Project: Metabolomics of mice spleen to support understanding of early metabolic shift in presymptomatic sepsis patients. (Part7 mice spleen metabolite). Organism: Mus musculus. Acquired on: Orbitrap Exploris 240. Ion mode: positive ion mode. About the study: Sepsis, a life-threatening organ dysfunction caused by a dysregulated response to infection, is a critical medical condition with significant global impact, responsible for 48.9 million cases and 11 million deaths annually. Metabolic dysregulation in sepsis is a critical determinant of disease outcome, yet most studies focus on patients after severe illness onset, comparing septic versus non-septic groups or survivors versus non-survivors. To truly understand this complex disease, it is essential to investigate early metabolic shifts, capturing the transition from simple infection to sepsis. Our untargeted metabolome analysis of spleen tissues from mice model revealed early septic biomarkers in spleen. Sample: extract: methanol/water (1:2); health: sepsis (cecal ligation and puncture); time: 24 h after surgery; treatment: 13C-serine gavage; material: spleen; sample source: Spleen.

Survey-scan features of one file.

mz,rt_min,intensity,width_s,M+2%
216.196,7.62,9.5e5,3,-
669.119,7.62,6.1e5,4,-
225.110,7.62,4.1e5,3,-
892.158,7.62,4.0e5,4,-
181.122,7.63,9.7e5,3,-
669.369,7.63,8.9e5,3,-
483.304,7.63,8.5e5,3,-
461.291,7.63,7.8e5,3,-
669.871,7.63,3.2e5,4,-
527.330,7.64,9.0e5,3,-
505.317,7.64,7.7e5,3,-
743.418,7.64,4.4e5,4,-
87.044,7.65,2.4e6,3,-
205.143,7.65,1.3e6,3,-
381.254,7.65,1.2e6,3,-
819.852,7.65,1.0e6,3,-
820.255,7.65,8.5e5,3,-
592.405,7.65,7.5e5,3,-
549.343,7.65,6.7e5,3,-
820.454,7.65,6.1e5,3,-
628.604,7.65,5.0e5,3,-
571.357,7.65,4.6e5,3,-
819.653,7.65,3.3e5,3,-
683.545,7.66,1.3e6,3,-
820.053,7.66,1.1e6,3,-
683.378,7.66,1.0e6,3,-
241.141,7.66,6.5e5,3,-
683.879,7.66,6.5e5,3,-
186.149,7.66,5.6e5,4,-
683.211,7.66,4.4e5,3,-
187.133,7.66,3.9e5,3,-
169.122,7.66,3.0e5,21,-
332.161,7.67,2.3e6,3,-
257.222,7.67,1.2e6,3,-
315.134,7.67,6.8e5,3,-
337.116,7.67,6.5e5,3,-
144.138,7.67,6.4e5,3,-
201.148,7.67,3.3e5,7,-
163.075,7.68,9.3e5,3,-
384.296,7.68,7.5e5,5,-
367.269,7.68,6.3e5,4,-
673.371,7.70,5.6e5,3,-
259.238,7.71,1.8e6,3,-
266.173,7.72,2.8e6,3,-
217.122,7.72,5.6e5,3,-
200.164,7.72,4.6e5,3,-
267.195,7.72,4.2e5,3,-
682.290,7.72,3.5e5,6,-
299.062,7.73,1.3e6,3,-
378.212,7.74,1.2e6,3,-
495.224,7.74,1.2e6,3,-
795.103,7.74,1.0e6,3,-
243.195,7.75,1.4e6,3,-
199.180,7.75,4.4e5,4,-
246.222,7.75,4.1e5,4,-
749.751,7.75,4.0e5,4,-
229.180,7.76,2.5e6,4,-
266.152,7.76,2.2e6,4,-
298.178,7.76,1.4e6,3,-
135.080,7.76,1.3e6,3,-
177.055,7.76,1.2e6,3,-
242.212,7.76,1.0e6,4,-
107.049,7.76,8.2e5,3,-
227.212,7.76,7.6e5,3,-
95.085,7.76,6.7e5,5,-
821.824,7.76,6.0e5,5,-
793.044,7.76,5.5e5,5,-
203.086,7.76,4.8e5,8,-
821.905,7.76,4.0e5,3,-
97.101,7.76,4.0e5,3,-
792.968,7.76,2.9e5,3,-
821.593,7.77,1.2e6,3,-
109.101,7.77,1.2e6,4,-
762.838,7.77,8.4e5,3,-
821.746,7.77,7.2e5,4,-
762.978,7.77,6.8e5,5,-
890.059,7.77,4.5e5,4,-
821.516,7.78,6.7e5,5,-
762.908,7.78,6.5e5,5,-
763.052,7.78,6.1e5,5,-
255.159,7.78,5.5e5,5,-
241.177,7.78,4.7e5,3,-
821.437,7.78,4.6e5,4,-
712.048,7.78,3.1e5,4,-
889.891,7.79,5.2e5,5,-
195.138,7.79,4.0e5,4,-
346.223,7.80,7.5e5,3,-
191.164,7.82,5.8e5,3,-
448.218,7.83,1.9e6,3,-
225.043,7.83,1.6e6,3,-
237.079,7.83,9.8e5,3,-
264.055,7.83,9.1e5,3,-
265.053,7.83,7.9e5,3,-
207.032,7.83,6.9e5,3,-
279.030,7.83,4.8e5,3,-
304.894,7.83,4.1e5,79,-
215.164,7.83,3.8e5,5,-
170.154,7.84,8.3e5,3,-
237.157,7.84,6.5e5,3,-
240.196,7.84,4.8e5,3,-
201.149,7.84,3.5e5,3,-
265.104,7.85,9.5e5,3,-
81.070,7.85,6.0e5,5,-
308.170,7.85,5.6e5,4,-
237.146,7.85,4.1e5,4,-
137.132,7.85,3.0e5,3,-
317.243,7.86,7.7e5,3,-
442.337,7.86,6.0e5,5,-
102.091,7.86,3.1e5,3,-
174.992,7.88,1.4e6,3,-
534.255,7.88,9.5e5,3,-
348.990,7.88,6.5e5,3,-
350.987,7.88,5.8e5,3,-
254.994,7.88,5.2e5,3,-
98.984,7.88,4.6e5,5,-
176.989,7.88,4.6e5,3,-
392.228,7.89,5.1e5,3,-
831.440,7.89,3.7e5,5,-
244.206,7.89,3.7e5,3,-
376.260,7.90,3.1e6,3,-
831.139,7.90,4.4e5,3,-
923.375,7.90,3.8e5,3,-
831.339,7.90,3.3e5,4,-
308.186,7.91,4.1e5,2,-
923.486,7.91,3.7e5,4,-
831.240,7.91,3.0e5,4,-
202.180,7.93,7.1e5,3,-
197.154,7.93,3.9e5,16,-
242.212,7.94,5.1e5,4,-
620.292,7.95,8.2e5,3,-
81.070,7.97,1.4e6,3,-
225.149,7.97,1.4e6,3,-
139.148,7.97,1.3e6,3,-
97.101,7.97,5.8e5,3,-
396.274,7.97,3.5e5,3,-
277.179,7.97,3.1e5,5,-
309.204,7.98,5.7e5,5,-
632.172,7.99,5.5e5,3,-
427.317,7.99,3.1e5,3,-
209.154,8.00,1.4e6,3,-
213.149,8.00,3.3e5,9,-
225.196,8.01,1.3e6,3,-
228.269,8.01,8.4e5,4,-
285.206,8.01,3.4e5,5,-
339.214,8.01,3.1e5,3,-
223.169,8.01,2.9e5,22,-
360.324,8.02,2.8e6,21,-
376.298,8.02,6.3e5,18,-
297.204,8.02,5.8e5,73,-
295.190,8.02,5.5e5,3,-
318.281,8.02,4.4e5,3,-
490.265,8.02,3.9e5,3,-
355.246,8.02,3.7e5,3,-
369.384,8.02,3.2e5,15,-
198.185,8.04,4.9e5,3,-
299.062,8.04,3.3e5,9,-
227.201,8.06,7.4e5,3,-
384.275,8.06,3.3e5,5,-
648.149,8.07,9.8e5,4,-
381.298,8.07,4.8e5,58,-
319.175,8.07,3.6e5,3,-
632.171,8.07,3.3e5,8,-
249.206,8.08,1.8e6,4,-
302.269,8.08,1.1e6,3,-
437.193,8.08,6.8e5,3,-
173.154,8.08,4.7e5,4,-
119.085,8.08,4.7e5,3,-
184.170,8.08,3.3e5,4,-
271.188,8.08,3.2e5,5,-
68.576,8.09,2.1e6,3,-
648.202,8.09,9.8e5,3,-
617.154,8.09,5.1e5,3,-
68.688,8.09,5.0e5,3,-
254.211,8.09,4.6e5,3,-
620.364,8.09,4.2e5,3,-
716.100,8.09,4.2e5,3,-
340.348,8.09,3.4e5,18,-
115.112,8.09,3.0e5,4,-
219.138,8.09,3.0e5,3,-
230.248,8.11,6.8e5,3,-
214.253,8.11,5.4e5,3,-
283.188,8.11,3.4e5,3,-
331.217,8.12,3.3e5,3,-
231.159,8.13,3.0e6,3,-
171.102,8.13,2.0e6,3,-
129.055,8.13,7.7e5,3,-
189.112,8.13,7.5e5,3,-
253.180,8.13,4.8e5,6,-
706.328,8.13,4.2e5,3,-
143.070,8.13,4.1e5,3,-
227.164,8.14,2.0e6,4,-
209.154,8.14,1.6e6,4,-
249.146,8.14,8.3e5,3,-
135.117,8.14,3.7e5,3,-
177.127,8.14,3.3e5,4,-
256.227,8.16,2.9e6,4,-
221.117,8.16,1.3e6,3,-
278.209,8.16,1.3e6,3,-
191.143,8.16,1.2e6,3,-
290.269,8.16,1.0e6,3,-
